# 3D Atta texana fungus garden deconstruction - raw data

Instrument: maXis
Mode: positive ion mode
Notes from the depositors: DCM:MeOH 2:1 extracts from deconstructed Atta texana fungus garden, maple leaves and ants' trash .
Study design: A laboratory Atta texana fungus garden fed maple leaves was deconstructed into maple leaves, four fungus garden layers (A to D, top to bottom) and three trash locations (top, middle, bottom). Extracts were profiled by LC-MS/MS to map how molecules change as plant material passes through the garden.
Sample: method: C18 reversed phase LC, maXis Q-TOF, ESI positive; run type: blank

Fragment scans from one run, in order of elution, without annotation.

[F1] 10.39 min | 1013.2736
  771.0792 (12)
  684.0174 (21)
  669.9531 (17)
  668.9550 (20)
  612.9604 (22)
  608.9786 (15)
  594.9490 (21)
  549.0222 (13)
  534.9738 (22)
  478.9622 (17)
  475.0031 (16)
  418.9941 (11)
  415.0312 (14)
  335.2539 (11)
  301.0548 (12)
  299.0597 (56)
  240.0918 (14)
  239.0939 (100)
  225.0390 (12)
  221.0827 (20)
  167.0523 (44)
  147.0633 (17)

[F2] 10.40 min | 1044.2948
  771.0803 (13)
  757.0230 (17)
  684.0079 (17)
  683.0095 (22)
  670.9528 (13)
  669.9526 (14)
  668.9528 (26)
  608.9875 (17)
  594.9365 (21)
  534.9686 (22)
  478.9604 (11)
  475.0064 (12)
  359.0282 (17)
  355.0673 (13)
  299.0590 (35)
  240.0946 (23)
  239.0922 (100)
  225.0418 (25)
  221.0817 (16)
  168.0535 (12)
  167.0528 (74)
  149.0419 (19)

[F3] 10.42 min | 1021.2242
  1021.2210 (100)
  1019.2244 (22)
  668.9650 (8)
  609.9937 (11)
  554.9837 (8)
  541.1276 (14)
  535.9572 (11)
  467.0992 (12)
  431.0856 (11)
  429.0951 (8)
  359.0271 (9)
  355.0667 (19)
  300.0647 (11)
  299.0583 (18)
  285.0020 (9)
  240.0936 (29)
  239.0952 (35)
  225.0442 (12)
  223.0639 (18)
  221.0840 (13)
  167.0510 (32)
  147.0665 (9)

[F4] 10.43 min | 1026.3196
  1023.2159 (23)
  615.1386 (14)
  542.1216 (41)
  541.1199 (51)
  467.1036 (15)
  445.1213 (15)
  430.0852 (19)
  429.0900 (42)
  373.0926 (22)
  372.1002 (30)
  371.0980 (44)
  360.0339 (14)
  359.0271 (33)
  357.0731 (13)
  356.0681 (29)
  355.0676 (100)
  300.0629 (14)
  299.0591 (39)
  297.0804 (14)
  239.0931 (20)
  223.0628 (18)
  167.0538 (16)

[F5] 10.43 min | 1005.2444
  1005.2441 (98)
  1003.2456 (100)
  431.0849 (7)
  430.0885 (6)
  429.0885 (5)
  374.0953 (5)
  373.0961 (9)
  372.0992 (9)
  371.0992 (8)
  361.0256 (8)
  360.0282 (6)
  359.0630 (4)
  359.0276 (8)
  358.0664 (9)
  357.0667 (19)
  356.0679 (17)
  355.0679 (17)
  301.0586 (5)
  300.0609 (6)
  299.0600 (10)
  285.0074 (4)
  223.0608 (4)

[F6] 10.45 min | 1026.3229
  615.1411 (12)
  543.1222 (23)
  542.1201 (19)
  541.1198 (62)
  467.1013 (15)
  445.1184 (19)
  430.0908 (17)
  429.0878 (51)
  373.0848 (21)
  372.0993 (16)
  371.1008 (63)
  360.0302 (16)
  359.0275 (48)
  357.0645 (20)
  356.0714 (32)
  355.0688 (100)
  300.0625 (14)
  299.0595 (50)
  285.0074 (15)
  239.0924 (16)
  223.0612 (21)
  167.0537 (19)

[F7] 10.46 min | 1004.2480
  1004.2469 (100)
  447.1176 (5)
  445.1202 (5)
  431.0863 (12)
  430.0887 (9)
  429.0873 (10)
  374.0966 (5)
  373.0974 (13)
  372.1011 (12)
  371.1003 (17)
  361.0243 (10)
  360.0274 (9)
  359.0271 (13)
  358.0664 (9)
  357.0667 (26)
  356.0690 (24)
  355.0687 (34)
  301.0580 (7)
  300.0602 (9)
  299.0609 (15)
  285.0071 (6)
  223.0609 (7)

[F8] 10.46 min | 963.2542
  503.1090 (8)
  430.0886 (10)
  429.0887 (32)
  416.0349 (10)
  415.0350 (26)
  361.0249 (10)
  360.0269 (22)
  359.0266 (81)
  357.0654 (10)
  356.0693 (18)
  355.0685 (58)
  344.9760 (10)
  301.0586 (13)
  300.0606 (24)
  299.0598 (100)
  285.0071 (12)
  281.0490 (11)
  241.0903 (9)
  240.0944 (17)
  239.0928 (82)
  225.0404 (44)
  167.0529 (49)

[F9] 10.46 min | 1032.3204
  543.1201 (25)
  542.1262 (31)
  431.0847 (31)
  430.0889 (32)
  429.0862 (40)
  373.0978 (50)
  372.0990 (48)
  371.0967 (26)
  361.0289 (35)
  360.0323 (37)
  359.0277 (42)
  358.0652 (26)
  357.0697 (56)
  356.0677 (68)
  355.0682 (100)
  301.0565 (28)
  300.0616 (27)
  299.0619 (63)
  240.0934 (27)
  225.0460 (23)
  223.0623 (22)
  167.0531 (23)

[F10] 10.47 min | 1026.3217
  616.1463 (17)
  615.1392 (17)
  543.1216 (17)
  542.1230 (47)
  541.1208 (74)
  467.1016 (13)
  445.1186 (17)
  430.0887 (15)
  429.0856 (44)
  373.0824 (17)
  372.0983 (18)
  371.1010 (46)
  360.0263 (24)
  359.0269 (58)
  357.0692 (24)
  356.0687 (27)
  355.0683 (100)
  299.0611 (45)
  285.0069 (16)
  239.0954 (16)
  225.0390 (15)
  167.0515 (16)

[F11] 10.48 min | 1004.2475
  1004.2468 (100)
  447.1173 (5)
  432.0865 (5)
  431.0859 (15)
  430.0876 (10)
  429.0872 (12)
  374.0937 (5)
  373.0973 (15)
  372.1016 (14)
  371.1001 (18)
  361.0268 (11)
  360.0281 (11)
  359.0261 (15)
  358.0676 (10)
  357.0672 (30)
  356.0695 (27)
  355.0691 (40)
  301.0579 (10)
  300.0608 (11)
  299.0609 (19)
  285.0089 (6)
  223.0616 (10)

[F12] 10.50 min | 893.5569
  893.5613 (25)
  616.2613 (12)
  615.2559 (34)
  584.2384 (2)
  583.2374 (4)
  541.2462 (4)
  540.2427 (37)
  539.2412 (100)
  538.2355 (3)

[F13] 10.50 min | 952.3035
  893.5527 (20)
  711.1101 (11)
  651.1521 (13)
  637.0910 (12)
  615.2479 (17)
  563.0676 (13)
  539.2432 (16)
  479.9595 (14)
  474.9996 (21)
  460.9423 (11)
  429.0906 (16)
  415.0352 (19)
  359.0308 (12)
  355.0713 (21)
  299.0602 (21)
  285.0339 (15)
  241.0912 (11)
  240.0942 (17)
  239.0925 (100)
  225.0418 (19)
  221.0784 (16)
  167.0530 (37)

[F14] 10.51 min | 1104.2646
  935.1076 (27)
  907.0637 (24)
  906.0655 (26)
  833.0602 (24)
  832.0490 (20)
  831.0468 (46)
  818.9904 (25)
  817.0005 (24)
  743.9713 (27)
  742.9767 (44)
  729.9290 (24)
  683.0133 (19)
  668.9572 (21)
  609.9929 (21)
  534.9699 (21)
  418.9920 (28)
  359.0274 (23)
  355.0701 (25)
  299.0607 (35)
  239.0940 (100)
  221.0854 (22)
  167.0531 (86)

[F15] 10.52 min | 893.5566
  893.5542 (31)
  617.2657 (3)
  616.2572 (14)
  615.2590 (34)
  614.2459 (3)
  583.2322 (3)
  541.2497 (5)
  540.2449 (40)
  539.2403 (100)

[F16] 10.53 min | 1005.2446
  1005.2468 (81)
  1003.2477 (100)
  431.0811 (12)
  430.0823 (9)
  429.0924 (12)
  375.0875 (7)
  373.0950 (8)
  371.0948 (7)
  361.0268 (9)
  360.0315 (10)
  359.0252 (15)
  358.0696 (8)
  357.0679 (24)
  356.0714 (12)
  355.0710 (11)
  301.0568 (10)
  300.0607 (11)
  299.0620 (14)
  285.0045 (9)
  239.0930 (10)
  226.0509 (8)
  149.0401 (9)

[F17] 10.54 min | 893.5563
  893.5552 (24)
  617.2578 (3)
  616.2626 (8)
  615.2565 (27)
  614.2532 (3)
  583.2250 (4)
  541.2461 (7)
  540.2438 (39)
  539.2405 (100)
  538.2278 (2)

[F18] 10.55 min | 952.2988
  893.5650 (16)
  712.1051 (14)
  637.0872 (16)
  623.0444 (24)
  615.2700 (18)
  615.2449 (17)
  549.0204 (31)
  539.2397 (42)
  535.9724 (14)
  534.9653 (13)
  474.9914 (14)
  430.0907 (13)
  429.0871 (19)
  415.0349 (16)
  359.0215 (20)
  355.0646 (28)
  299.0598 (35)
  253.0703 (27)
  239.0891 (100)
  237.0807 (20)
  167.0532 (52)
  147.0633 (17)

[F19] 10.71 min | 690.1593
  690.1573 (100)
  433.0820 (16)
  432.0834 (35)
  431.0853 (29)
  430.0864 (23)
  363.0225 (21)
  362.0237 (43)
  361.0248 (79)
  360.0264 (40)
  359.0256 (34)
  358.0667 (26)
  357.0645 (36)
  356.0687 (23)
  355.0670 (19)
  301.0577 (19)
  241.0908 (32)
  240.0933 (28)
  239.0920 (40)
  227.0391 (23)
  225.0404 (36)
  168.0530 (15)
  167.0536 (32)

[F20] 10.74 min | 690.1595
  690.1558 (100)
  432.0844 (36)
  431.0859 (36)
  363.0226 (22)
  362.0245 (64)
  361.0251 (90)
  360.0277 (49)
  359.0259 (48)
  358.0651 (26)
  357.0658 (35)
  356.0687 (24)
  355.0681 (18)
  301.0579 (19)
  299.0591 (18)
  241.0907 (38)
  240.0937 (25)
  239.0925 (40)
  227.0374 (20)
  226.0399 (26)
  225.0419 (38)
  168.0533 (18)
  167.0534 (30)

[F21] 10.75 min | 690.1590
  690.1565 (100)
  432.0851 (27)
  431.0858 (34)
  430.0847 (15)
  363.0222 (22)
  362.0246 (47)
  361.0251 (94)
  360.0265 (51)
  359.0264 (51)
  358.0649 (25)
  357.0654 (36)
  356.0689 (28)
  355.0686 (16)
  301.0582 (20)
  299.0595 (15)
  241.0900 (36)
  240.0922 (28)
  239.0919 (51)
  227.0381 (30)
  225.0404 (34)
  169.0492 (16)
  167.0518 (42)

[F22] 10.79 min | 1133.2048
  967.0318 (25)
  965.0247 (41)
  894.0104 (40)
  893.0128 (40)
  892.0131 (32)
  891.0136 (46)
  878.9518 (22)
  877.9506 (23)
  876.9653 (47)
  803.9429 (23)
  802.9445 (27)
  788.8987 (28)
  478.9645 (23)
  419.9921 (23)
  418.9962 (31)
  355.0686 (37)
  300.0595 (23)
  299.0614 (70)
  239.0938 (100)
  225.0447 (24)
  168.0513 (22)
  167.0530 (56)

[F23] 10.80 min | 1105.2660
  906.0601 (17)
  892.0057 (18)
  878.9662 (16)
  877.9556 (24)
  876.9662 (19)
  819.0051 (16)
  802.9456 (17)
  788.8864 (16)
  743.9794 (26)
  742.9886 (19)
  668.9674 (17)
  535.9727 (15)
  478.9633 (18)
  474.9936 (23)
  418.9908 (28)
  360.0298 (18)
  359.0250 (18)
  299.0603 (46)
  240.0903 (23)
  239.0933 (61)
  225.0391 (20)
  167.0528 (100)

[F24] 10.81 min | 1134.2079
  1132.2122 (15)
  966.0380 (18)
  965.0682 (16)
  893.0225 (20)
  891.0110 (22)
  878.9619 (15)
  877.9755 (13)
  819.0013 (14)
  802.9301 (14)
  478.9612 (15)
  418.9883 (14)
  359.0297 (35)
  355.0676 (28)
  300.0648 (15)
  299.0606 (22)
  240.0938 (15)
  239.0944 (100)
  226.0475 (19)
  225.0445 (21)
  168.0572 (16)
  167.0515 (72)
  149.0391 (14)

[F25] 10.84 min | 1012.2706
  772.0750 (17)
  771.0760 (25)
  686.0165 (17)
  685.0078 (17)
  683.0040 (30)
  668.9561 (37)
  610.9823 (17)
  609.9982 (23)
  595.9482 (24)
  594.9366 (22)
  550.0180 (23)
  549.0386 (16)
  478.9687 (19)
  299.0588 (41)
  286.0345 (17)
  285.0351 (33)
  240.0941 (24)
  239.0955 (91)
  225.0391 (26)
  221.0827 (25)
  168.0549 (30)
  167.0531 (100)

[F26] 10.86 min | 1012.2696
  772.0741 (17)
  771.0814 (18)
  757.0316 (15)
  686.0024 (15)
  683.9987 (19)
  682.9930 (15)
  669.9583 (15)
  613.9540 (12)
  596.9360 (16)
  594.9377 (26)
  552.9825 (14)
  478.9630 (14)
  418.9870 (12)
  299.0613 (34)
  286.0435 (13)
  285.0369 (30)
  240.0911 (16)
  239.0924 (100)
  225.0433 (27)
  168.0537 (13)
  167.0521 (67)
  135.0172 (19)

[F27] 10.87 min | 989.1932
  989.1996 (100)
  773.0742 (9)
  685.9967 (9)
  685.0181 (13)
  684.0112 (15)
  670.9516 (6)
  610.9921 (6)
  596.9323 (6)
  595.9335 (12)
  594.9316 (8)
  554.9831 (7)
  480.9562 (7)
  479.9588 (8)
  300.0598 (7)
  299.0620 (17)
  241.0947 (10)
  239.0913 (28)
  226.9497 (18)
  225.0381 (9)
  167.0533 (31)
  149.0442 (15)
  148.0684 (7)

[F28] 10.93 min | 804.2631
  311.0952 (4)
  239.0769 (12)
  238.0774 (20)
  237.0770 (100)

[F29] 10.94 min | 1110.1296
  1110.1290 (100)
  1092.1320 (11)
  984.0618 (8)
  878.9630 (8)
  865.0670 (9)
  849.0184 (11)
  835.0774 (9)
  819.9820 (11)
  747.9741 (9)
  745.9835 (13)
  611.0021 (11)
  476.9947 (9)
  400.9940 (8)
  361.0396 (8)
  359.0269 (12)
  300.0530 (11)
  299.0597 (21)
  240.0939 (14)
  239.0910 (25)
  238.0845 (10)
  168.0554 (9)
  167.0525 (18)

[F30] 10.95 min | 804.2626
  311.0981 (7)
  239.0733 (11)
  238.0773 (18)
  237.0769 (100)
